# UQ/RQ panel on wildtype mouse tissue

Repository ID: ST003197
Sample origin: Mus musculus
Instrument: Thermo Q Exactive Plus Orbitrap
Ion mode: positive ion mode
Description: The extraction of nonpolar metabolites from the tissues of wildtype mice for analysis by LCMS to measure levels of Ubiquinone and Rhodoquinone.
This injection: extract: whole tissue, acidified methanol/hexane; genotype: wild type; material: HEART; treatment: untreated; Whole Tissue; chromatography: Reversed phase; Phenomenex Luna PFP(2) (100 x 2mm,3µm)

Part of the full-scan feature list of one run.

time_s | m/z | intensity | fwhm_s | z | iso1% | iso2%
113 | 831.559 | 1.6e4 | 4 | - | - | -
113 | 907.598 | 1.6e4 | 18 | - | - | -
113 | 881.580 | 1.3e4 | 2 | - | - | -
114 | 841.571 | 1.9e4 | 139 | - | - | -
114 | 854.551 | 1.2e4 | 2 | - | - | -
115 | 630.551 | 2.5e4 | 193 | - | - | -
115 | 817.699 | 1.7e4 | 11 | - | - | -
115 | 931.529 | 1.4e4 | 8 | - | - | -
115 | 877.519 | 1.2e4 | 16 | - | - | -
116 | 854.560 | 1.4e4 | 2 | - | - | -
116 | 881.583 | 1.2e4 | 1 | - | - | -
116 | 838.535 | 2.6e4 | 39 | - | - | -
116 | 820.563 | 1.2e4 | 1 | - | - | -
116 | 907.615 | 1.7e4 | 2 | - | - | -
117 | 811.616 | 2.4e4 | 7 | - | - | -
117 | 942.486 | 1.2e4 | 21 | - | - | -
118 | 804.558 | 1.4e4 | 7 | - | - | -
118 | 830.557 | 2.4e4 | 2 | - | - | -
118 | 801.685 | 1.7e4 | 7 | - | - | -
118 | 831.572 | 1.6e4 | 1 | - | - | -
119 | 834.518 | 1.3e4 | 6 | - | - | -
119 | 876.518 | 1.9e4 | 4 | - | - | -
120 | 876.508 | 2.1e4 | 7 | - | - | -
120 | 830.558 | 3.1e4 | 1 | - | - | -
121 | 831.558 | 1.4e4 | 2 | - | - | -
121 | 844.696 | 2.2e4 | 7 | - | - | -
121 | 831.572 | 1.9e4 | 1 | - | - | -
121 | 854.559 | 1.2e4 | 12 | - | - | -
121 | 834.516 | 1.3e4 | 1 | - | - | -
122 | 902.571 | 1.5e4 | 8 | - | - | -
122 | 852.520 | 1.2e4 | 1 | - | - | -
122 | 907.598 | 1.4e4 | 3 | - | - | -
122 | 817.697 | 1.6e4 | 8 | - | - | -
122 | 802.560 | 1.5e4 | 1 | - | - | -
123 | 820.568 | 1.4e4 | 7 | - | - | -
124 | 703.542 | 1.2e4 | 4 | - | - | -
124 | 864.572 | 1.5e4 | 1 | - | - | -
124 | 852.514 | 1.6e4 | 7 | - | - | -
125 | 817.707 | 1.7e4 | 2 | - | - | -
125 | 693.524 | 1.2e4 | 12 | - | - | -
125 | 802.568 | 1.8e4 | 12 | - | - | -
125 | 907.617 | 1.6e4 | 3 | - | - | -
126 | 912.562 | 1.3e4 | 24 | - | - | -
126 | 830.558 | 3.2e4 | 2 | - | - | -
126 | 839.555 | 1.2e4 | 8 | - | - | -
126 | 775.542 | 1.7e4 | 2 | - | - | -
126 | 907.594 | 1.4e4 | 2 | - | - | -
127 | 792.799 | 1.2e4 | 4 | - | - | -
127 | 820.591 | 1.4e4 | 1 | - | - | -
127 | 817.697 | 1.2e4 | 1 | - | - | -
127 | 804.561 | 1.6e4 | 14 | - | - | -
128 | 931.529 | 1.5e4 | 21 | - | - | -
128 | 722.507 | 1.2e4 | 11 | - | - | -
128 | 817.712 | 1.6e4 | 4 | - | - | -
128 | 858.517 | 1.3e4 | 2 | - | - | -
129 | 876.516 | 1.8e4 | 3 | - | - | -
129 | 820.566 | 1.2e4 | 2 | - | - | -
129 | 928.581 | 1.2e4 | 2 | - | - | -
129 | 907.617 | 1.6e4 | 3 | - | - | -
129 | 817.695 | 1.2e4 | 1 | - | - | -
129 | 811.615 | 2.4e4 | 47 | - | - | -
130 | 800.536 | 1.3e4 | 1 | - | - | -
130 | 858.520 | 1.3e4 | 2 | - | - | -
130 | 844.696 | 2.5e4 | 6 | - | - | -
130 | 907.596 | 1.2e4 | 2 | - | - | -
130 | 881.588 | 1.2e4 | 14 | - | - | -
131 | 852.525 | 1.2e4 | 2 | - | - | -
131 | 726.545 | 1.5e4 | 1 | - | - | -
131 | 844.673 | 1.7e4 | 1 | - | - | -
132 | 635.542 | 2.3e4 | 58 | - | - | -
132 | 854.562 | 1.2e4 | 3 | - | - | -
133 | 876.514 | 2.1e4 | 3 | - | - | -
133 | 870.707 | 1.5e4 | 1 | - | - | -
133 | 907.612 | 1.8e4 | 2 | - | - | -
133 | 801.688 | 1.7e4 | 3 | - | - | -
133 | 890.584 | 1.8e4 | 73 | - | - | -
133 | 885.552 | 1.9e4 | 8 | - | - | -
134 | 852.515 | 1.2e4 | 3 | - | - | -
134 | 792.251 | 1.2e4 | 3 | - | - | -
134 | 881.585 | 1.2e4 | 3 | - | - | -
134 | 834.520 | 1.6e4 | 14 | - | - | -
134 | 636.545 | 1.3e4 | 37 | - | - | -
135 | 726.539 | 1.6e4 | 21 | - | - | -
135 | 876.516 | 1.9e4 | 2 | 1 | 50 | -
135 | 731.599 | 1.2e4 | 1 | - | - | -
135 | 902.574 | 1.5e4 | 7 | - | - | -
135 | 942.486 | 1.2e4 | 2 | - | - | -
136 | 852.520 | 1.2e4 | 9 | - | - | -
136 | 907.613 | 1.7e4 | 3 | - | - | -
136 | 817.714 | 1.4e4 | 3 | - | - | -
137 | 844.698 | 2.3e4 | 7 | - | - | -
137 | 801.692 | 1.8e4 | 2 | - | - | -
137 | 861.530 | 1.3e4 | 17 | - | - | -
137 | 876.507 | 1.5e4 | 1 | - | - | -
138 | 801.681 | 1.7e4 | 9 | - | - | -
138 | 834.518 | 1.3e4 | 3 | - | - | -
138 | 907.616 | 1.7e4 | 5 | - | - | -
138 | 809.586 | 1.4e4 | 32 | - | - | -
139 | 817.698 | 1.2e4 | 2 | - | - | -
140 | 693.530 | 1.2e4 | 1 | - | - | -
140 | 817.712 | 1.4e4 | 2 | - | - | -
141 | 844.697 | 2.2e4 | 5 | - | - | -
141 | 845.679 | 1.2e4 | 24 | - | - | -
142 | 907.600 | 1.6e4 | 3 | - | - | -
142 | 870.697 | 1.5e4 | 9 | - | - | -
142 | 881.588 | 1.2e4 | 16 | - | - | -
143 | 876.526 | 1.6e4 | 6 | 1 | 61 | -
143 | 817.699 | 1.6e4 | 3 | - | - | -
143 | 838.531 | 2.0e4 | 1 | - | - | -
144 | 838.535 | 2.6e4 | 24 | - | - | -
144 | 801.692 | 1.5e4 | 2 | - | - | -
144 | 907.612 | 1.6e4 | 2 | - | - | -
145 | 861.525 | 1.2e4 | 2 | - | - | -
145 | 834.525 | 1.3e4 | 4 | - | - | -
145 | 844.674 | 1.5e4 | 2 | - | - | -
145 | 775.553 | 1.8e4 | 10 | - | - | -
145 | 912.562 | 1.2e4 | 19 | - | - | -
146 | 876.524 | 1.4e4 | 2 | - | - | -
147 | 885.549 | 2.2e4 | 78 | - | - | -
147 | 861.531 | 1.4e4 | 11 | - | - | -
147 | 775.550 | 1.6e4 | 3 | - | - | -
147 | 845.685 | 1.3e4 | 1 | - | - | -
148 | 845.678 | 1.4e4 | 6 | - | - | -
148 | 907.599 | 1.6e4 | 5 | - | - | -
149 | 834.516 | 1.3e4 | 2 | - | - | -
149 | 902.585 | 1.6e4 | 1 | - | - | -
149 | 775.543 | 1.5e4 | 1 | - | - | -
149 | 817.706 | 1.5e4 | 8 | - | - | -
149 | 858.519 | 1.2e4 | 3 | - | - | -
150 | 854.565 | 1.3e4 | 3 | - | - | -
151 | 834.527 | 1.2e4 | 1 | - | - | -
151 | 801.687 | 1.7e4 | 8 | - | - | -
151 | 722.509 | 1.2e4 | 6 | - | - | -
151 | 881.608 | 1.4e4 | 2 | - | - | -
152 | 845.687 | 1.3e4 | 1 | - | - | -
152 | 864.563 | 1.6e4 | 6 | - | - | -
152 | 902.591 | 1.4e4 | 2 | - | - | -
152 | 801.682 | 1.2e4 | 2 | - | - | -
153 | 839.554 | 1.3e4 | 5 | - | - | -
153 | 817.698 | 1.3e4 | 4 | - | - | -
154 | 870.700 | 2.0e4 | 11 | - | - | -
154 | 809.586 | 1.6e4 | 11 | - | - | -
154 | 902.572 | 1.4e4 | 3 | - | - | -
154 | 800.537 | 1.3e4 | 1 | - | - | -
154 | 876.533 | 1.6e4 | 11 | - | - | -
154 | 817.702 | 1.4e4 | 1 | - | - | -
154 | 834.515 | 1.4e4 | 2 | - | - | -
155 | 775.554 | 1.5e4 | 16 | - | - | -
155 | 864.556 | 1.4e4 | 2 | - | - | -
155 | 801.689 | 1.5e4 | 4 | - | - | -
155 | 871.702 | 1.2e4 | 24 | - | - | -
156 | 832.578 | 1.4e4 | 6 | - | - | -
156 | 860.522 | 2.2e4 | 1 | - | - | -
156 | 804.566 | 1.6e4 | 13 | - | - | -
157 | 907.615 | 1.7e4 | 6 | - | - | -
157 | 870.697 | 1.7e4 | 3 | - | - | -
157 | 852.533 | 1.3e4 | 8 | 1 | 74 | -
157 | 931.530 | 1.2e4 | 6 | - | - | -
157 | 763.612 | 2.7e4 | 64 | - | - | -
157 | 844.696 | 2.4e4 | 21 | - | - | -
157 | 726.538 | 1.2e4 | 8 | - | - | -
157 | 809.591 | 2.1e4 | 3 | - | - | -
157 | 775.541 | 1.4e4 | 1 | - | - | -
157 | 619.501 | 1.5e4 | 2 | - | - | -
158 | 785.589 | 1.9e4 | 54 | - | - | -
158 | 902.573 | 1.4e4 | 2 | - | - | -
158 | 801.692 | 1.5e4 | 2 | - | - | -
159 | 803.576 | 1.6e4 | 32 | - | - | -
159 | 834.520 | 1.2e4 | 2 | - | - | -
160 | 680.480 | 1.7e4 | 4 | 1 | 55 | -
160 | 759.222 | 1.6e4 | 41 | - | - | -
160 | 870.704 | 1.6e4 | 3 | - | - | -
160 | 801.696 | 1.6e4 | 2 | - | - | -
160 | 817.699 | 1.5e4 | 3 | - | - | -
160 | 817.711 | 1.7e4 | 5 | - | - | -
160 | 902.588 | 1.5e4 | 1 | - | - | -
161 | 907.599 | 1.8e4 | 2 | - | - | -
161 | 881.590 | 1.4e4 | 34 | - | - | -
161 | 931.530 | 1.4e4 | 37 | - | - | -
161 | 801.681 | 1.3e4 | 2 | - | - | -
162 | 817.697 | 1.2e4 | 1 | - | - | -
162 | 886.547 | 1.4e4 | 67 | - | - | -
162 | 725.519 | 1.3e4 | 16 | - | - | -
162 | 902.576 | 1.6e4 | 2 | - | - | -
162 | 870.693 | 1.2e4 | 3 | - | - | -
162 | 720.552 | 1.4e4 | 1 | - | - | -
162 | 834.522 | 1.2e4 | 1 | - | - | -
163 | 864.563 | 1.4e4 | 11 | - | - | -
163 | 902.587 | 1.5e4 | 4 | - | - | -
164 | 802.564 | 2.7e4 | 97 | 1 | 49 | -
165 | 907.615 | 1.5e4 | 2 | - | - | -
165 | 811.618 | 2.0e4 | 1 | - | - | -
166 | 839.558 | 1.2e4 | 10 | - | - | -
166 | 801.683 | 1.5e4 | 8 | - | - | -
166 | 775.554 | 1.4e4 | 4 | - | - | -
166 | 720.557 | 1.6e4 | 40 | - | - | -
167 | 844.697 | 2.3e4 | 2 | - | - | -
167 | 902.573 | 1.4e4 | 4 | - | - | -
167 | 860.518 | 1.6e4 | 3 | - | - | -
168 | 834.520 | 1.3e4 | 6 | - | - | -
169 | 907.598 | 1.6e4 | 3 | - | - | -
170 | 876.537 | 1.3e4 | 2 | - | - | -
171 | 902.588 | 1.8e4 | 2 | - | - | -
171 | 817.709 | 1.5e4 | 2 | - | - | -
171 | 860.524 | 1.2e4 | 2 | - | - | -
171 | 720.563 | 1.2e4 | 1 | - | - | -
171 | 861.532 | 1.3e4 | 20 | - | - | -
172 | 832.592 | 1.4e4 | 1 | - | - | -
172 | 845.679 | 1.4e4 | 46 | - | - | -
172 | 811.615 | 2.6e4 | 9 | - | - | -
173 | 834.520 | 1.2e4 | 3 | - | - | -
173 | 860.515 | 1.4e4 | 3 | - | - | -
174 | 680.480 | 1.6e4 | 5 | - | - | -
174 | 838.535 | 2.5e4 | 7 | - | - | -
175 | 864.561 | 1.3e4 | 8 | - | - | -
175 | 860.522 | 1.5e4 | 58 | - | - | -
175 | 665.462 | 1.6e4 | 4 | - | - | -
175 | 775.554 | 1.5e4 | 55 | - | - | -
175 | 817.699 | 1.3e4 | 1 | - | - | -
175 | 722.508 | 1.2e4 | 42 | - | - | -
175 | 846.627 | 1.2e4 | 55 | - | - | -
175 | 852.529 | 1.2e4 | 4 | - | - | -
176 | 838.537 | 2.5e4 | 24 | - | - | -
176 | 813.550 | 3.3e4 | 1 | - | - | -
176 | 863.565 | 2.4e4 | 86 | - | - | -
176 | 811.613 | 2.1e4 | 4 | - | - | -
176 | 801.682 | 1.2e4 | 2 | - | - | -
177 | 817.712 | 1.6e4 | 4 | - | - | -
177 | 819.586 | 1.8e4 | 1 | - | - | -
177 | 844.696 | 2.3e4 | 12 | - | - | -
178 | 907.610 | 1.3e4 | 1 | - | - | -
179 | 817.713 | 1.5e4 | 2 | - | - | -
179 | 864.562 | 1.4e4 | 19 | - | - | -
179 | 832.581 | 1.5e4 | 9 | - | - | -
179 | 870.699 | 1.9e4 | 29 | - | - | -
179 | 834.524 | 1.3e4 | 17 | - | - | -
179 | 902.573 | 1.4e4 | 2 | - | - | -
180 | 907.599 | 1.4e4 | 6 | - | - | -
180 | 839.557 | 1.3e4 | 10 | - | - | -
181 | 817.698 | 1.5e4 | 9 | - | - | -
182 | 870.700 | 1.5e4 | 32 | - | - | -
188 | 775.544 | 1.3e4 | 6 | - | - | -
192 | 861.535 | 1.3e4 | 55 | - | - | -
194 | 817.698 | 1.5e4 | 6 | - | - | -
198 | 801.683 | 1.4e4 | 18 | - | - | -
200 | 817.713 | 1.4e4 | 7 | - | - | -
202 | 881.604 | 1.3e4 | 2 | - | - | -
208 | 801.696 | 1.5e4 | 10 | 1 | 45 | -
208 | 817.707 | 1.5e4 | 14 | - | - | -
215 | 834.512 | 1.2e4 | 9 | - | - | -
216 | 820.584 | 1.3e4 | 18 | - | - | -
219 | 817.699 | 1.5e4 | 9 | - | - | -
229 | 781.564 | 1.2e4 | 11 | - | - | -
232 | 890.584 | 1.5e4 | 12 | - | - | -
232 | 838.534 | 2.8e4 | 36 | - | - | -
232 | 876.551 | 1.6e4 | 25 | - | - | -
235 | 865.578 | 1.2e4 | 10 | - | - | -
235 | 756.563 | 2.6e4 | 14 | 1 | 44 | -
235 | 911.559 | 1.6e4 | 7 | - | - | -
235 | 881.591 | 1.4e4 | 39 | - | - | -
235 | 852.539 | 1.4e4 | 9 | - | - | -
235 | 928.587 | 1.4e4 | 12 | - | - | -
235 | 860.525 | 1.3e4 | 4 | - | - | -
236 | 635.552 | 2.0e4 | 5 | - | - | -
236 | 655.566 | 1.6e4 | 17 | - | - | -
237 | 885.549 | 2.6e4 | 35 | 1 | 55 | -
237 | 902.574 | 2.5e4 | 7 | 1 | 54 | -
237 | 601.523 | 2.4e4 | 83 | - | - | -
237 | 907.616 | 1.9e4 | 14 | - | - | -
237 | 882.604 | 1.4e4 | 22 | - | - | -
237 | 801.677 | 2.7e4 | 7 | - | - | -
237 | 828.549 | 1.3e4 | 14 | - | - | -
238 | 801.695 | 2.4e4 | 19 | - | - | -
238 | 800.620 | 1.6e4 | 6 | - | - | -
238 | 805.583 | 1.5e4 | 9 | - | - | -
238 | 637.551 | 1.2e4 | 12 | - | - | -
239 | 626.525 | 2.5e4 | 14 | - | - | -
239 | 725.518 | 2.3e4 | 13 | - | - | -
239 | 803.569 | 2.3e4 | 12 | - | - | -
239 | 645.502 | 1.3e4 | 3 | - | - | -
239 | 631.562 | 1.3e4 | 10 | - | - | -
239 | 832.585 | 3.4e4 | 12 | 1 | 42 | -
239 | 747.574 | 1.9e4 | 16 | - | - | -
239 | 686.534 | 1.7e4 | 5 | - | - | -
240 | 772.588 | 3.1e4 | 13 | - | - | -
240 | 675.501 | 2.3e4 | 17 | - | - | -
240 | 755.573 | 2.3e4 | 14 | - | - | -
240 | 838.634 | 2.0e4 | 5 | - | - | -
240 | 892.676 | 2.0e4 | 8 | - | - | -
240 | 900.746 | 1.3e4 | 9 | - | - | -
240 | 724.526 | 2.6e4 | 13 | - | - | -
240 | 954.786 | 1.8e4 | 10 | - | - | -
240 | 641.551 | 1.2e4 | 14 | - | - | -
241 | 743.555 | 1.8e4 | 7 | - | - | -
241 | 721.563 | 1.2e4 | 18 | - | - | -
241 | 659.502 | 1.2e4 | 4 | - | - | -
241 | 842.671 | 1.2e4 | 6 | - | - | -
242 | 654.561 | 2.4e4 | 12 | - | - | -
242 | 902.757 | 2.0e4 | 12 | 1 | 56 | -
242 | 726.535 | 1.9e4 | 13 | - | - | -
242 | 701.523 | 1.6e4 | 7 | - | - | -
242 | 839.537 | 1.6e4 | 6 | - | - | -
242 | 717.542 | 1.6e4 | 8 | - | - | -
242 | 676.511 | 1.5e4 | 10 | - | - | -
242 | 847.630 | 1.3e4 | 18 | - | - | -
242 | 854.572 | 1.2e4 | 12 | - | - | -
242 | 665.003 | 1.2e4 | 4 | - | - | -
242 | 775.548 | 2.9e4 | 15 | - | - | -
242 | 866.658 | 1.4e4 | 16 | - | - | -
242 | 739.512 | 1.3e4 | 5 | - | - | -
243 | 689.516 | 2.4e4 | 6 | - | - | -
243 | 833.441 | 2.0e4 | 9 | - | - | -
243 | 635.986 | 1.7e4 | 6 | - | - | -
244 | 689.528 | 2.7e4 | 6 | - | - | -
245 | 723.508 | 2.9e4 | 13 | - | - | -
245 | 804.589 | 2.4e4 | 7 | - | - | -
245 | 626.503 | 1.8e4 | 2 | - | - | -
245 | 938.454 | 1.7e4 | 8 | - | - | -
245 | 864.523 | 1.3e4 | 7 | - | - | -
245 | 618.427 | 1.3e4 | 8 | - | - | -
245 | 699.523 | 1.2e4 | 3 | - | - | -
245 | 621.443 | 3.3e4 | 17 | - | - | -
245 | 742.544 | 3.3e4 | 14 | - | - | -
245 | 714.528 | 2.2e4 | 11 | 1 | 60 | -
245 | 630.463 | 1.5e4 | 5 | - | - | -
245 | 645.380 | 1.2e4 | 14 | - | - | -
246 | 878.499 | 3.1e4 | 13 | 1 | 45 | -
246 | 740.534 | 2.1e4 | 13 | - | - | -
246 | 908.546 | 1.5e4 | 5 | - | - | -
246 | 854.584 | 1.3e4 | 6 | - | - | -
247 | 610.502 | 1.9e4 | 4 | - | - | -
247 | 694.543 | 2.1e4 | 4 | - | - | -
247 | 638.659 | 1.6e4 | 13 | 1 | 43 | -
248 | 643.522 | 2.5e4 | 7 | - | - | -
248 | 654.550 | 1.8e4 | 5 | - | - | -
248 | 721.553 | 1.4e4 | 6 | - | - | -
248 | 802.596 | 2.1e4 | 6 | - | - | -
248 | 854.599 | 1.4e4 | 7 | - | - | -
248 | 920.697 | 1.3e4 | 6 | - | - | -
248 | 893.689 | 1.3e4 | 7 | - | - | -
248 | 699.405 | 1.2e4 | 6 | - | - | -
249 | 774.588 | 3.2e4 | 4 | - | - | -
249 | 629.515 | 3.0e4 | 11 | - | - | -
249 | 615.483 | 2.5e4 | 18 | - | - | -
249 | 907.557 | 2.2e4 | 9 | - | - | -
249 | 696.514 | 1.7e4 | 4 | - | - | -
249 | 713.445 | 1.6e4 | 9 | - | - | -
250 | 698.525 | 3.2e4 | 10 | 1 | 61 | -
250 | 606.971 | 2.8e4 | 11 | - | - | -
250 | 715.547 | 2.0e4 | 5 | - | - | -
250 | 876.670 | 1.8e4 | 7 | - | - | -
250 | 699.511 | 1.8e4 | 6 | - | - | -
250 | 833.627 | 1.8e4 | 4 | - | - | -
250 | 710.499 | 1.4e4 | 11 | - | - | -
250 | 635.985 | 2.7e4 | 7 | - | - | -
250 | 723.520 | 2.6e4 | 6 | - | - | -
250 | 832.641 | 2.4e4 | 11 | - | - | -
250 | 659.523 | 2.4e4 | 4 | - | - | -
250 | 696.529 | 1.9e4 | 9 | - | - | -
250 | 835.578 | 1.4e4 | 8 | - | - | -
250 | 795.458 | 1.4e4 | 7 | - | - | -
251 | 643.528 | 3.1e4 | 22 | - | - | -
251 | 670.513 | 2.9e4 | 12 | - | - | -
251 | 635.992 | 2.8e4 | 10 | - | - | -
251 | 687.550 | 2.7e4 | 9 | - | - | -
251 | 626.484 | 2.6e4 | 10 | - | - | -
251 | 714.548 | 2.6e4 | 11 | - | - | -
251 | 810.110 | 2.4e4 | 9 | - | - | -
251 | 841.672 | 1.7e4 | 4 | - | - | -
251 | 904.691 | 1.6e4 | 6 | - | - | -
251 | 741.561 | 1.4e4 | 7 | - | - | -
251 | 616.468 | 3.4e4 | 30 | - | - | -
251 | 689.519 | 3.0e4 | 4 | - | - | -
251 | 640.547 | 3.0e4 | 8 | - | - | -
251 | 660.494 | 2.8e4 | 14 | - | - | -
251 | 610.504 | 2.8e4 | 4 | - | - | -
251 | 781.084 | 2.8e4 | 7 | - | - | -
251 | 733.560 | 2.1e4 | 15 | - | - | -
251 | 767.526 | 1.5e4 | 14 | - | - | -
251 | 646.473 | 1.4e4 | 7 | - | - | -
251 | 721.488 | 1.4e4 | 9 | - | - | -
251 | 972.726 | 1.3e4 | 15 | - | - | -
252 | 810.578 | 2.9e4 | 4 | - | - | -
252 | 723.046 | 2.8e4 | 14 | - | - | -
252 | 816.657 | 2.1e4 | 6 | - | - | -
252 | 647.476 | 1.6e4 | 6 | - | - | -
252 | 757.584 | 1.6e4 | 7 | - | - | -
252 | 925.643 | 1.6e4 | 7 | - | - | -
252 | 915.678 | 1.4e4 | 6 | - | - | -
252 | 609.493 | 1.3e4 | 5 | - | - | -
252 | 931.667 | 1.3e4 | 4 | - | - | -
252 | 641.480 | 1.3e4 | 9 | - | - | -
252 | 663.999 | 1.2e4 | 17 | - | - | -
253 | 715.554 | 2.1e4 | 14 | - | - | -
253 | 874.647 | 1.5e4 | 7 | - | - | -
253 | 641.536 | 1.2e4 | 6 | - | - | -
253 | 809.606 | 3.4e4 | 7 | - | - | -
253 | 742.564 | 3.3e4 | 12 | 1 | 72 | -
253 | 851.621 | 3.1e4 | 10 | 2 | 64 | -
253 | 726.555 | 2.4e4 | 10 | - | - | -
